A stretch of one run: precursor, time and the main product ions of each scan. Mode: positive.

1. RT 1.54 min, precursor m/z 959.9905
285.002 75, 389.697 80, 429.089 61, 500.768 77, 636.163 64
725.317 74, 742.147 64, 745.690 61, 755.840 59, 828.049 54
844.087 100, 880.988 68, 882.707 68, 884.564 58, 895.753 55
899.729 59, 910.406 64, 918.522 52, 928.073 52, 929.662 59

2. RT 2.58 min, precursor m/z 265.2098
112.115 16, 123.116 16, 130.072 18, 148.043 16, 154.112 14
162.920 20, 198.156 53, 204.999 16, 205.165 24, 206.171 21
207.163 47, 207.207 17, 214.169 16, 215.176 26, 223.182 14
224.909 17, 235.174 49, 244.180 100, 244.764 14, 245.184 32
256.200 18, 263.144 19

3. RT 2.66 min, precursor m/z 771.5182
279.161 17, 325.185 16, 350.194 16, 422.259 15, 440.257 26
447.060 15, 537.344 18, 551.002 16, 551.409 23, 556.414 17
569.185 17, 573.406 18, 574.408 25, 577.292 18, 583.014 23
595.387 100, 596.385 36, 613.408 45, 614.407 24, 615.386 16
615.422 15, 654.518 15

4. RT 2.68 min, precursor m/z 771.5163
158.119 19, 217.134 14, 309.056 19, 325.160 19, 349.260 15
427.356 20, 435.322 20, 456.300 20, 479.311 31, 483.248 15
492.323 16, 548.572 14, 551.410 27, 568.355 16, 573.411 23
577.389 24, 595.391 100, 596.391 37, 613.403 36, 614.395 19
622.960 15, 732.003 14

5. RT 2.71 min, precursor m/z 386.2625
116.071 38, 146.117 40, 158.118 78, 174.153 36, 185.154 36
198.135 39, 206.837 44, 243.130 66, 256.107 39, 272.066 47
295.706 38, 304.214 84, 304.710 95, 305.714 37, 312.869 49
341.224 45, 363.448 49, 364.902 40, 383.251 40, 383.754 41
384.191 100, 384.272 46

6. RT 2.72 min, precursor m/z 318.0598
158.048 62, 158.116 58, 159.091 64, 160.075 62, 196.168 69
197.170 81, 198.845 64, 202.093 77, 215.998 64, 217.788 55
238.932 53, 254.155 50, 256.069 72, 258.145 60, 258.865 73
273.124 51, 277.302 60, 285.973 66, 286.117 52, 286.151 51
303.121 60, 316.193 100

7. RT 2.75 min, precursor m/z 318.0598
130.063 67, 157.090 51, 161.137 100, 167.091 58, 192.986 49
196.169 75, 233.104 50, 256.164 68, 277.080 71, 283.020 83
283.140 64, 293.041 46, 295.047 59, 298.164 68, 299.750 87
300.074 59, 310.881 51, 316.197 51

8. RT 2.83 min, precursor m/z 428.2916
114.091 12, 134.901 12, 140.101 12, 148.811 16, 157.102 12
168.103 12, 211.143 12, 249.163 14, 264.135 12, 267.180 17
289.720 13, 289.923 14, 309.173 13, 309.220 23, 310.224 12
325.189 15, 325.232 14, 329.212 12, 368.259 100, 369.263 26
384.194 14, 384.331 14

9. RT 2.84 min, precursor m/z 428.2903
113.868 11, 131.088 9, 140.108 13, 141.104 9, 160.966 9
177.936 10, 224.157 15, 225.163 9, 264.192 9, 265.154 9
291.195 10, 298.216 9, 307.209 9, 316.140 10, 352.193 10
359.243 9, 365.975 11, 368.258 100, 368.312 10, 369.259 55
388.900 10, 400.058 10

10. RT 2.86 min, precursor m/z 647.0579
218.994 8, 227.103 8, 232.139 8, 234.007 8, 275.033 16
286.030 9, 290.048 8, 294.046 10, 303.988 8, 327.071 10
336.969 12, 353.986 100, 354.990 30, 355.984 69, 357.981 16
372.996 8, 392.454 10, 405.027 9, 468.034 9, 570.164 9
645.043 14, 647.052 20

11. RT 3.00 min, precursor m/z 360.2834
144.066 52, 145.052 49, 169.098 49, 184.935 50, 209.113 43
215.129 48, 232.076 79, 233.116 48, 242.767 57, 248.059 46
250.085 100, 254.908 48, 269.164 48, 275.963 49, 283.191 49
292.949 53, 300.919 47, 317.886 51, 321.201 44, 334.267 57
358.071 62, 358.176 49

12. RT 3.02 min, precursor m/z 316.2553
172.133 39, 179.857 28, 197.123 48, 215.142 42, 218.841 31
227.144 39, 237.876 43, 242.935 32, 255.156 37, 257.130 50
257.173 100, 262.221 33, 278.291 31, 279.191 32, 279.930 35
280.269 41, 287.155 42, 292.987 43, 294.033 42, 298.309 34
300.319 41, 301.230 31

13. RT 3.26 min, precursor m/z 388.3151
144.105 58, 145.047 54, 150.095 47, 167.034 56, 175.967 52
180.907 58, 183.079 55, 201.084 52, 219.092 100, 219.129 49
220.090 95, 240.895 77, 247.089 50, 250.178 48, 282.846 60
311.214 48, 320.103 51, 325.827 48, 329.238 62, 345.191 81
363.201 75, 383.216 52

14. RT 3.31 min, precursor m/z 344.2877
106.065 50, 108.091 42, 142.160 31, 144.109 55, 144.889 33
167.083 39, 173.118 31, 235.171 29, 242.101 31, 252.965 39
281.172 30, 282.124 51, 283.177 39, 284.099 29, 285.196 43
285.222 47, 286.215 30, 321.936 35, 342.125 29, 342.260 100

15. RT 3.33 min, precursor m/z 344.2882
132.896 32, 165.045 29, 168.090 21, 183.168 22, 188.114 32
200.036 21, 202.177 32, 237.103 30, 237.125 23, 270.969 25
283.951 26, 285.203 100, 286.195 28, 286.933 33, 289.097 21
306.884 30, 309.186 24, 321.682 27, 337.048 36, 341.276 23

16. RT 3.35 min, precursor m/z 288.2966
105.071 57, 107.090 56, 126.098 64, 137.931 43, 144.984 46
163.803 53, 163.986 51, 165.936 52, 173.999 66, 181.942 72
183.033 64, 187.011 63, 197.098 57, 203.915 70, 210.072 65
212.922 64, 229.070 100, 231.034 49, 243.891 62, 249.138 57
261.114 49, 286.265 50

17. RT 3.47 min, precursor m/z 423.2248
100.939 69, 126.895 85, 145.076 97, 223.072 68, 227.963 100
250.087 66, 252.083 80, 295.187 68, 331.211 83, 344.887 72
349.182 76, 356.221 72, 361.199 70, 367.854 73, 381.936 86
383.216 79, 384.195 69, 390.038 76, 399.890 86, 403.180 75
406.851 75, 421.197 79

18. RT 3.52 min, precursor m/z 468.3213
152.191 12, 166.061 7, 172.054 9, 173.081 7, 183.928 8
184.073 100, 185.081 15, 216.926 6, 262.927 10, 268.961 6
280.346 9, 296.203 8, 348.198 8, 355.111 6, 375.787 7
394.376 7, 402.214 7, 423.777 8, 432.219 9, 450.296 7
465.224 8, 465.374 6

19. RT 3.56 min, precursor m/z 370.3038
103.036 23, 121.109 26, 144.106 24, 147.115 19, 209.187 22
226.129 24, 236.999 28, 262.260 24, 263.841 25, 268.290 23
300.826 21, 301.219 21, 305.065 27, 309.203 33, 311.224 34
313.116 26, 313.227 20, 316.260 22, 325.171 26, 354.201 27
368.280 100, 368.365 20

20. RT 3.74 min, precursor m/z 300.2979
110.096 6, 125.084 5, 128.038 8, 175.923 7, 188.912 6
208.943 5, 211.207 5, 220.043 5, 220.214 7, 230.155 6
250.248 6, 252.268 11, 253.266 5, 254.245 6, 255.245 7
258.248 6, 260.128 6, 264.273 11, 280.259 7, 282.279 100
283.281 23, 283.310 7

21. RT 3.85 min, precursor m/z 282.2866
103.101 17, 109.102 31, 112.086 18, 122.054 17, 138.135 16
144.848 15, 149.134 15, 158.918 16, 170.157 15, 186.147 18
211.205 22, 217.102 16, 227.255 15, 242.885 15, 242.919 15
252.270 52, 253.270 17, 257.906 18, 258.769 16, 260.077 29
264.269 100, 265.270 28

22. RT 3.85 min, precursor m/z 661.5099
231.125 6, 247.151 6, 250.258 7, 260.924 6, 264.271 7
301.164 6, 315.184 8, 316.183 10, 327.174 12, 337.684 8
343.964 6, 344.196 6, 362.111 8, 362.212 100, 363.215 26
364.209 41, 365.131 6, 365.211 11, 365.849 6, 446.043 6
548.246 6, 623.522 6

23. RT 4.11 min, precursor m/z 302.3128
109.102 7, 114.966 6, 129.950 7, 168.191 6, 187.062 7
194.193 7, 197.187 6, 230.197 5, 252.267 11, 253.271 6
256.273 8, 259.852 7, 260.895 7, 266.276 5, 267.273 12
279.836 8, 281.773 6, 282.280 100, 283.281 6, 284.293 49
285.302 13, 300.292 6

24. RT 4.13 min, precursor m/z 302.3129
117.888 9, 141.958 7, 175.891 8, 183.928 8, 199.137 7
219.082 7, 243.201 7, 251.988 8, 252.274 12, 254.282 13
255.285 10, 256.260 12, 266.283 11, 267.280 8, 282.279 71
283.288 18, 284.292 100, 285.304 15, 286.298 12, 288.908 8
299.299 8, 300.297 9

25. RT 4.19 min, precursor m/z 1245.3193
104.105 8, 161.168 7, 243.208 6, 254.740 6, 278.922 7
289.960 6, 322.273 13, 323.261 5, 324.142 9, 324.285 100
325.291 27, 326.282 6, 329.208 7, 382.111 6, 828.152 5
944.986 5, 974.706 5, 1049.962 6, 1144.850 6, 1151.976 8
1180.818 7, 1193.960 5

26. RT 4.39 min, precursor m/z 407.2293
176.020 55, 200.250 65, 224.912 58, 226.069 64, 228.047 69
233.791 84, 272.024 65, 275.896 77, 279.178 65, 286.902 88
299.912 70, 307.906 69, 312.746 81, 320.862 57, 328.116 63
347.201 93, 358.900 63, 360.364 80, 367.331 58, 397.194 71
404.331 100, 404.923 66

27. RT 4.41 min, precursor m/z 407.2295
98.981 42, 99.041 41, 123.120 37, 138.018 40, 160.976 53
217.087 42, 219.094 39, 291.103 42, 321.265 37, 322.268 38
338.873 36, 339.214 41, 347.201 100, 347.248 42, 348.210 40
349.212 42, 362.118 42, 365.827 47, 366.196 46, 367.823 50
368.808 46, 385.822 37

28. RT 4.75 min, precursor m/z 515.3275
95.082 17, 146.982 77, 174.855 16, 257.245 23, 270.717 22
286.936 19, 313.274 100, 315.041 18, 316.395 16, 346.023 23
363.229 16, 408.028 23, 410.770 19, 434.087 17, 459.134 19
459.241 74, 474.197 31, 475.220 17, 478.791 23, 485.777 19
491.230 19, 508.335 19

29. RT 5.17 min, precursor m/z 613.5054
104.111 9, 115.958 7, 146.982 7, 149.022 7, 263.841 9
315.101 8, 318.240 100, 318.291 6, 319.247 19, 339.283 7
357.353 8, 371.948 8, 418.072 8, 480.281 8, 544.471 6
547.841 9, 552.784 8, 556.795 6, 574.519 9, 593.025 7
611.317 6, 611.351 6

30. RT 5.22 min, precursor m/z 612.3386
155.086 8, 188.014 7, 194.010 10, 205.196 11, 207.158 7
286.034 7, 287.085 7, 310.089 8, 314.304 7, 317.075 7
318.238 100, 319.242 15, 332.890 7, 339.283 7, 340.307 8
533.676 9, 544.339 18, 545.358 11, 546.352 8, 570.017 9
583.063 8, 588.301 8

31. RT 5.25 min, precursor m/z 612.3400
146.980 9, 243.090 7, 309.144 11, 318.241 100, 319.243 10
320.243 7, 338.701 6, 339.287 7, 375.880 8, 460.076 10
463.072 7, 480.455 7, 511.034 11, 544.329 20, 545.334 18
545.376 8, 545.822 7, 546.287 8, 556.302 9, 586.820 6
595.595 8, 610.181 6

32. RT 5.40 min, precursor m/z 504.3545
104.107 24, 105.110 18, 146.972 23, 165.094 27, 277.068 22
277.223 21, 301.983 23, 304.137 23, 309.193 18, 324.902 25
380.934 33, 384.850 25, 430.170 21, 440.163 22, 445.271 100
447.149 18, 453.079 21, 455.729 24, 470.249 21, 501.334 24
501.370 20, 501.833 21

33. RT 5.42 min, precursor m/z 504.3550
104.106 26, 105.111 17, 136.919 15, 146.981 41, 270.049 13
307.896 24, 337.275 13, 362.206 15, 364.022 14, 390.251 15
399.772 13, 402.250 16, 407.458 14, 415.955 14, 444.750 13
445.269 100, 445.757 14, 446.068 18, 446.271 49, 449.778 20
464.353 13, 473.482 15

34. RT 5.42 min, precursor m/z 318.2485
154.077 74, 226.895 85, 240.939 73, 259.961 74, 266.157 86
273.095 64, 290.866 100, 292.908 67, 294.921 64, 311.027 71
315.038 76

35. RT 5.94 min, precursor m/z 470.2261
148.912 36, 149.005 19, 166.925 23, 176.920 20, 198.947 19
200.084 23, 208.942 23, 209.113 19, 218.109 20, 335.181 100
336.180 49, 337.176 49, 340.119 24, 344.064 21, 351.249 23
375.853 20, 391.148 20, 398.127 21, 427.225 20, 431.182 20
451.129 20, 456.409 21

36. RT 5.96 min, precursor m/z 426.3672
144.100 99, 191.180 66, 220.932 54, 247.236 50, 248.247 66
285.798 58, 288.921 92, 306.818 48, 330.835 67, 335.293 76
354.736 51, 361.869 52, 367.236 78, 367.279 100, 373.227 56
387.180 52, 387.846 66, 393.429 51, 394.791 70, 400.229 70
408.326 50, 424.337 61

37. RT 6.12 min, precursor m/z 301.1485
104.941 68, 153.052 61, 158.021 64, 169.041 82, 193.196 67
212.211 86, 212.919 72, 232.203 71, 236.953 65, 248.260 71
256.059 69, 259.125 68, 260.125 68, 261.040 90, 263.237 75
276.085 61, 282.060 64, 282.119 85, 283.285 100, 286.212 64
298.302 100, 299.083 78

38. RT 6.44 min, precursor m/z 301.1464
109.102 25, 130.028 30, 149.032 25, 180.961 25, 184.073 26
200.129 26, 227.199 27, 229.205 26, 249.295 31, 256.894 27
268.098 31, 279.098 27, 281.720 28, 282.164 100, 283.248 31
285.334 26, 288.144 30, 288.735 28, 290.835 34, 291.168 73
295.939 25, 296.052 32

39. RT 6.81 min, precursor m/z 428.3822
133.967 54, 182.103 67, 201.042 49, 203.101 53, 208.903 54
221.971 58, 251.143 58, 261.027 41, 267.271 41, 298.268 43
311.306 53, 311.839 47, 321.212 51, 326.924 49, 363.217 46
369.297 100, 389.312 53, 399.887 48, 404.788 45, 408.342 44
411.919 60, 426.350 46

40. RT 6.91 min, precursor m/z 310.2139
104.105 54, 129.071 46, 143.032 75, 150.032 49, 161.100 100
183.079 53, 209.012 42, 212.072 44, 223.099 42, 225.121 49
229.070 38, 247.081 43, 267.108 38, 267.190 35, 268.306 60
270.864 45, 277.029 39, 278.032 49, 285.923 43, 292.258 40
305.694 50, 308.231 41

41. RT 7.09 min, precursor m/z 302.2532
124.080 63, 140.144 68, 143.854 60, 145.138 75, 155.024 75
170.066 72, 189.073 88, 204.219 57, 210.026 100, 215.913 68
216.979 75, 256.002 65, 262.859 59, 266.855 85, 273.009 57
273.220 69, 278.288 60, 280.867 79, 282.282 85, 283.286 85
285.126 60, 298.878 66

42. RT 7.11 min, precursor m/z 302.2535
109.102 85, 121.865 80, 122.915 100, 131.054 82, 131.839 77
138.910 77, 160.106 96, 161.062 86, 169.188 92, 182.869 76
196.091 77, 210.014 83, 217.149 77, 225.047 93, 237.977 82
260.848 75, 263.898 80, 283.164 86, 290.357 79, 297.918 100
299.740 100, 300.750 76

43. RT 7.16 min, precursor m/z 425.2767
133.055 50, 133.981 59, 158.011 51, 173.081 70, 250.182 76
269.873 60, 299.241 100, 302.241 56, 332.861 60, 333.177 61
347.267 57, 359.126 59, 363.221 62, 364.220 76, 383.201 67
384.191 99, 386.186 77, 396.168 80, 406.081 55, 422.231 67
423.261 52, 423.320 84

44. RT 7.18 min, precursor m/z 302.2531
98.979 82, 124.999 79, 157.065 98, 159.970 72, 161.095 74
181.124 95, 209.038 68, 212.948 67, 232.070 100, 232.139 88
235.174 70, 241.195 86, 248.931 98, 263.863 75, 263.896 72
269.226 82, 278.115 74, 283.178 67, 283.248 63, 285.896 84
287.867 84

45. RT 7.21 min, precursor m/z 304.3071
128.949 20, 172.120 21, 187.095 20, 196.108 18, 201.892 22
204.982 17, 209.928 23, 227.864 20, 232.861 21, 238.263 20
243.102 23, 245.749 18, 253.864 19, 255.252 20, 257.047 20
267.899 19, 275.041 22, 287.894 23, 287.965 21, 293.085 21
302.141 23, 302.244 100

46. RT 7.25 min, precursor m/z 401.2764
104.030 50, 149.129 46, 173.223 52, 184.130 50, 185.079 46
203.143 54, 209.116 54, 209.141 70, 212.162 46, 259.147 45
288.127 47, 299.110 54, 321.205 51, 321.825 50, 327.183 67
339.276 52, 340.310 47, 360.723 52, 365.218 63, 382.029 47
398.270 56, 398.760 100

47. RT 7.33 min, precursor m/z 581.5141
215.058 7, 221.841 5, 256.219 8, 282.150 5, 293.188 5
301.151 8, 301.372 5, 302.142 6, 302.247 100, 303.250 22
304.256 10, 305.252 5, 309.130 5, 433.303 5, 435.829 5
442.931 8, 450.246 7, 490.780 5, 506.269 6, 561.216 5
579.361 10, 579.436 5

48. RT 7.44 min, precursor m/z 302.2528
103.137 56, 118.864 75, 121.085 76, 127.150 75, 141.961 90
143.851 61, 154.871 56, 172.851 59, 176.152 100, 195.178 62
246.076 68, 256.257 70, 257.022 63, 260.035 75, 265.248 68
283.281 59, 286.885 55, 300.691 90

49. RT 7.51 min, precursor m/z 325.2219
110.974 78, 129.990 55, 134.115 91, 141.901 79, 152.965 61
156.972 84, 159.968 58, 168.064 57, 175.016 84, 187.956 52
213.043 58, 234.037 85, 285.280 70, 295.877 85, 296.083 81
296.316 54, 297.035 100, 305.106 61, 308.290 60, 309.210 55
323.256 67, 323.304 75

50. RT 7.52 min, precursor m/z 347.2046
175.021 62, 193.199 93, 214.999 84, 237.115 71, 272.838 100
283.877 62, 290.166 79, 341.224 98, 342.243 68, 345.105 70
345.179 73

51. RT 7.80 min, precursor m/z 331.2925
95.087 10, 109.100 8, 120.045 6, 123.118 5, 125.133 5
151.099 6, 151.145 11, 152.150 5, 155.183 6, 178.898 6
220.146 6, 221.226 14, 239.235 91, 240.239 17, 250.116 6
254.867 6, 257.251 17, 258.259 6, 268.084 5, 313.273 100
314.276 31, 315.300 5

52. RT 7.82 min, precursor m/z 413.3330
99.874 54, 161.137 39, 189.213 36, 214.903 50, 226.024 56
258.248 80, 266.124 45, 313.199 80, 324.224 41, 325.885 52
344.218 64, 350.377 58, 369.829 38, 370.257 39, 378.812 66
382.243 70, 383.988 50, 392.395 42, 395.689 46, 411.089 100
411.188 44, 411.277 54

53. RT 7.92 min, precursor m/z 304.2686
99.944 65, 134.839 56, 150.008 80, 158.975 65, 167.073 94
192.006 100, 223.105 61, 226.045 83, 226.895 70, 230.267 55
255.296 85, 257.028 74, 275.045 68, 286.279 85, 299.017 88
302.146 65, 302.208 70, 302.255 76

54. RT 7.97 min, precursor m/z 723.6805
179.130 4, 211.123 5, 261.262 5, 301.069 5, 301.252 100
301.753 35, 302.252 8, 302.765 8, 304.259 13, 310.271 4
441.290 11, 441.889 28, 442.307 5, 442.390 22, 444.418 5
582.523 38, 582.596 5, 582.677 4, 583.024 37, 583.527 18
584.027 4, 585.526 7

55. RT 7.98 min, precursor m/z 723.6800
177.109 6, 300.919 6, 301.250 100, 301.751 49, 302.254 26
302.709 7, 303.253 6, 304.261 10, 318.248 6, 342.280 6
441.293 14, 441.888 11, 442.385 17, 442.425 14, 443.399 6
444.891 6, 446.343 7, 447.346 6, 582.524 27, 583.024 25
583.525 14, 584.529 11

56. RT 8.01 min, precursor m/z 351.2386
127.000 27, 127.085 25, 152.995 22, 159.116 35, 199.025 22
208.138 29, 247.170 23, 252.080 27, 258.094 23, 281.910 29
287.219 21, 297.934 22, 301.247 29, 304.252 21, 311.155 28
313.200 24, 317.284 22, 321.661 23, 334.198 23, 334.332 31
349.181 100, 349.231 26

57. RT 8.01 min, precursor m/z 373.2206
137.094 100, 147.117 73, 153.840 100, 190.139 83, 216.112 85
226.922 75, 230.943 78, 259.233 77, 265.258 73, 265.851 100
277.939 95, 285.072 75, 294.231 87, 301.171 73, 305.271 83
311.234 88, 325.203 85, 329.257 80, 330.878 87, 339.335 93
349.197 80, 371.276 83

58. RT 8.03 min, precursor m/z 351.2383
99.068 18, 133.105 23, 158.940 17, 170.056 21, 195.206 19
197.976 17, 217.084 21, 219.147 20, 263.275 17, 275.176 28
281.165 18, 288.002 21, 295.296 17, 307.155 22, 307.264 24
309.154 16, 313.211 16, 326.165 23, 330.726 21, 332.269 21
335.286 18, 349.186 100

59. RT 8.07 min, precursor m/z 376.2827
95.953 22, 112.026 40, 131.003 22, 159.123 26, 165.170 22
208.225 22, 223.049 33, 244.151 57, 247.245 23, 265.254 45
267.261 24, 283.264 27, 284.270 26, 303.004 27, 321.208 56
330.900 25, 339.218 100, 339.286 46, 340.288 35, 357.303 57
363.771 30, 374.311 24

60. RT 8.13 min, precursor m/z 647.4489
154.861 3, 175.084 3, 176.046 3, 187.863 2, 210.972 2
212.072 3, 215.110 3, 231.176 2, 254.899 2, 289.175 2
297.087 2, 314.215 2, 327.221 2, 343.194 100, 343.418 2
344.199 21, 345.192 5, 347.187 3, 359.190 2, 361.202 38
362.204 5, 363.163 3

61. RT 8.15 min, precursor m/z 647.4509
175.045 3, 227.063 2, 264.266 2, 271.054 2, 274.122 2
276.002 2, 285.123 2, 315.854 2, 327.214 5, 338.226 2
343.120 2, 343.193 100, 344.198 21, 345.197 3, 347.197 3
361.203 28, 362.206 5, 363.163 4, 363.210 2, 367.163 2
379.258 2, 608.781 2

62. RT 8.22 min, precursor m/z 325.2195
97.096 69, 141.961 71, 149.849 87, 151.113 80, 156.136 87
157.127 77, 167.109 69, 180.964 69, 216.042 74, 227.807 100
236.249 69, 238.152 96, 243.080 70, 264.251 87, 265.255 91
268.300 73, 269.112 73, 271.922 69, 290.225 73, 315.857 80
320.200 76, 323.299 71

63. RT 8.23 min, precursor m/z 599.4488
109.931 4, 121.933 5, 216.961 4, 223.147 5, 239.099 5
246.114 5, 255.232 4, 274.168 5, 319.195 76, 319.296 5
320.197 14, 323.186 5, 327.014 4, 337.204 100, 338.212 18
339.212 7, 356.215 11, 391.210 5, 423.286 5, 502.279 5
597.359 5, 597.422 5

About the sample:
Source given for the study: Homo sapiens
Instrument: maXis
Preparation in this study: Samples extracted with ethyl acetate or methanol; analysed by LC-MS/MS on a maXis qTOF instrument.
Clinical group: cystic fibrosis
Project: Lung cysticFibrosis tandemMS
